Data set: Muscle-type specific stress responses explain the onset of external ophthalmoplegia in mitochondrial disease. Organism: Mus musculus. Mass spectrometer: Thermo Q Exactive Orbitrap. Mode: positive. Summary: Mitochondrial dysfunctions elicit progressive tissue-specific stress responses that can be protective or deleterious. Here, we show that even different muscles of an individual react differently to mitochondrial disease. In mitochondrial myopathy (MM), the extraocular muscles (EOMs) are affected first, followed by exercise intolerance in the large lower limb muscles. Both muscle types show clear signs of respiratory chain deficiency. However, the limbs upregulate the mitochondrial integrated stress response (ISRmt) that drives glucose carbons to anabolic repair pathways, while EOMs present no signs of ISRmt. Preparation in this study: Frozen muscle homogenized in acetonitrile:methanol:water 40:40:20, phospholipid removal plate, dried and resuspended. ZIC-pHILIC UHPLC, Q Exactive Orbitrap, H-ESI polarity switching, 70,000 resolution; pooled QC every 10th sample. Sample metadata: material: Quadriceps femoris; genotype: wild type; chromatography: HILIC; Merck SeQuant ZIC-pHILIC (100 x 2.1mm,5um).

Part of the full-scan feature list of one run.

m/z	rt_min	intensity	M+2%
86.096	16.42	1.3e5	-
83.060	16.52	1.4e6	-
100.112	16.52	1.4e5	-
136.022	16.58	3.3e5	-
104.071	16.60	1.7e6	-
123.055	16.60	1.1e6	-
88.076	16.60	4.1e5	-
139.123	16.60	4.0e5	-
137.046	16.62	4.0e5	-
83.060	16.76	1.3e6	-
137.071	16.76	1.2e6	-
137.071	16.82	1.3e6	-
83.060	16.84	1.2e6	-
59.061	17.00	1.5e6	-
104.071	17.00	1.5e6	-
112.087	17.00	1.3e6	-
83.060	17.00	1.3e6	-
59.061	17.08	1.3e6	-
104.071	17.20	1.5e6	-
83.060	17.20	1.2e6	-
90.055	17.20	5.6e5	-
139.123	17.22	4.3e5	-
114.066	17.34	2.5e6	-
104.071	17.34	1.3e6	-
139.123	17.40	4.3e5	-
114.066	17.48	2.6e6	-
104.071	17.48	1.4e6	-
83.060	17.48	1.0e6	-
90.055	17.48	5.4e5	-
88.076	17.48	4.1e5	-
139.123	17.52	3.9e5	-
212.087	17.54	1.4e5	-
104.071	17.68	1.3e6	-
104.071	17.84	1.4e6	-
118.086	17.86	2.5e6	-
139.123	18.04	4.2e5	-
114.066	18.08	2.6e6	-
118.086	18.08	2.6e6	-
123.055	18.08	1.0e6	-
300.645	18.18	2.3e5	-
136.022	18.26	4.3e5	-
137.046	18.26	3.4e5	-
212.106	18.28	1.3e5	-
114.066	18.32	2.7e6	-
123.055	18.32	9.8e5	-
112.087	18.32	4.9e5	-
59.061	18.36	1.7e6	-
136.022	18.36	3.6e5	-
139.123	18.38	4.6e5	-
123.040	18.40	1.2e6	-
212.104	18.40	1.7e5	-
212.085	18.42	1.4e5	-
83.060	18.46	9.3e5	-
114.066	18.48	2.5e6	-
104.071	18.48	1.3e6	-
123.055	18.48	9.7e5	-
139.123	18.48	4.1e5	-
104.071	18.58	1.2e6	-
104.071	18.71	1.2e6	-
139.123	18.73	4.2e5	-
136.022	18.75	3.5e5	-
59.061	18.87	1.6e6	-
83.060	18.87	1.0e6	-
90.055	18.87	5.9e5	-
88.087	18.87	1.6e5	-
139.123	18.89	4.6e5	-
112.087	18.89	3.5e5	-
141.051	18.97	2.6e5	-
104.071	19.01	1.6e6	-
61.040	19.01	1.3e6	-
123.055	19.01	1.2e6	-
139.123	19.01	5.3e5	-
137.046	19.01	3.0e5	-
136.022	19.21	4.4e5	-
212.106	19.21	1.7e5	-
221.017	19.21	1.5e5	-
284.197	19.23	6.6e5	-
166.046	19.23	1.6e5	-
175.990	19.23	1.3e5	-
171.113	19.25	2.4e6	-
214.090	19.25	1.7e6	2
123.040	19.25	1.1e6	-
203.007	19.25	8.2e5	-
218.984	19.25	3.3e5	-
199.990	19.25	2.5e5	-
212.103	19.25	2.1e5	-
212.085	19.25	1.9e5	-
259.957	19.25	1.6e5	-
213.094	19.25	1.4e5	-
137.046	19.27	2.9e5	-
198.001	19.27	2.2e5	-
180.003	19.27	1.4e5	-
197.017	19.43	1.7e5	-
104.071	19.45	1.6e6	-
59.061	19.45	1.5e6	-
61.040	19.45	1.5e6	-
123.055	19.45	1.1e6	-
143.040	19.45	7.2e5	-
136.022	19.51	4.0e5	-
114.066	19.55	2.4e6	-
59.061	19.59	1.3e6	-
136.022	19.65	4.0e5	-
118.086	19.67	2.0e6	-
104.071	19.67	1.1e6	-
83.060	19.67	6.9e5	-
104.071	19.85	1.7e6	-
59.061	19.85	1.3e6	-
123.055	19.85	1.3e6	-
61.040	19.85	1.3e6	-
119.040	19.85	6.2e5	-
139.123	19.85	4.8e5	-
139.018	19.85	4.4e5	-
212.087	19.93	1.5e5	-
212.084	19.93	1.4e5	-
104.071	20.01	1.1e6	-
143.040	20.01	6.9e5	-
59.061	20.03	2.1e6	-
104.071	20.07	1.2e6	-
118.086	20.19	2.2e6	-
136.022	20.19	4.0e5	-
141.051	20.19	2.7e5	-
291.640	20.19	1.5e5	-
125.038	20.21	1.8e5	-
212.106	20.21	1.4e5	-
124.041	20.29	1.3e5	-
97.991	20.35	2.4e5	-
123.055	20.43	1.0e6	-
139.123	20.51	5.8e5	-
223.064	20.51	1.6e5	-
123.055	20.55	9.7e5	-
69.045	20.55	2.9e5	-
149.023	20.57	6.1e5	-
279.159	20.57	5.8e5	-
158.154	20.57	5.2e5	-
327.008	20.57	4.2e5	92
115.123	20.57	2.8e5	-
111.092	20.57	1.9e5	-
203.223	20.57	1.9e5	-
177.055	20.57	1.8e5	-
163.076	20.57	1.5e5	-
350.327	20.57	1.4e5	-
239.128	20.57	1.4e5	-
223.097	20.57	1.3e5	-
391.284	20.59	2.0e5	-
371.316	20.59	1.9e5	-
419.316	20.59	1.3e5	-
83.060	20.63	1.5e6	-
59.062	20.65	2.2e5	-
70.065	20.65	1.5e5	-
142.948	20.69	1.6e5	-
544.458	20.69	1.4e5	-
516.426	20.69	1.4e5	-
228.232	20.71	2.2e5	-
256.264	20.71	1.6e5	-
184.181	20.71	1.4e5	-
83.060	20.73	1.9e6	-
113.107	20.75	3.0e5	-
83.060	20.81	2.4e6	-
88.076	20.87	5.2e5	-
164.930	20.87	1.5e5	-
83.060	20.89	2.5e6	-
202.180	20.89	8.4e5	-
181.170	20.89	1.6e5	-
158.097	20.91	1.4e5	-
104.071	20.95	9.8e5	-
82.053	20.97	9.4e5	-
59.060	21.05	1.7e5	-
82.053	21.11	1.1e6	-
83.060	21.21	2.4e6	-
227.064	21.25	2.2e5	-
114.066	21.27	2.2e6	-
104.071	21.33	9.9e5	-
82.053	21.35	1.3e6	-
104.071	21.45	9.9e5	-
123.055	21.45	9.0e5	-
82.053	21.61	1.6e6	-
100.076	21.61	5.6e5	-
193.002	21.69	2.0e5	-
193.134	21.71	2.2e5	-
139.988	21.71	1.7e5	-
61.040	21.73	1.1e6	-
114.066	21.75	2.4e6	-
82.053	21.75	1.7e6	-
104.071	21.75	1.1e6	-
81.045	21.75	7.2e5	-
59.061	21.93	2.5e6	-
82.053	21.97	1.6e6	-
114.066	22.02	2.4e6	-
74.071	22.02	3.3e5	-
83.061	22.20	2.0e6	-
82.053	22.22	1.9e6	-
81.045	22.24	7.5e5	-
138.066	22.24	3.3e5	-
114.066	22.30	2.6e6	-
82.053	22.30	1.9e6	-
104.071	22.42	8.4e5	-
82.053	22.44	1.7e6	-
81.045	22.48	7.5e5	-
59.061	22.50	2.1e6	-
59.061	22.66	1.8e6	-
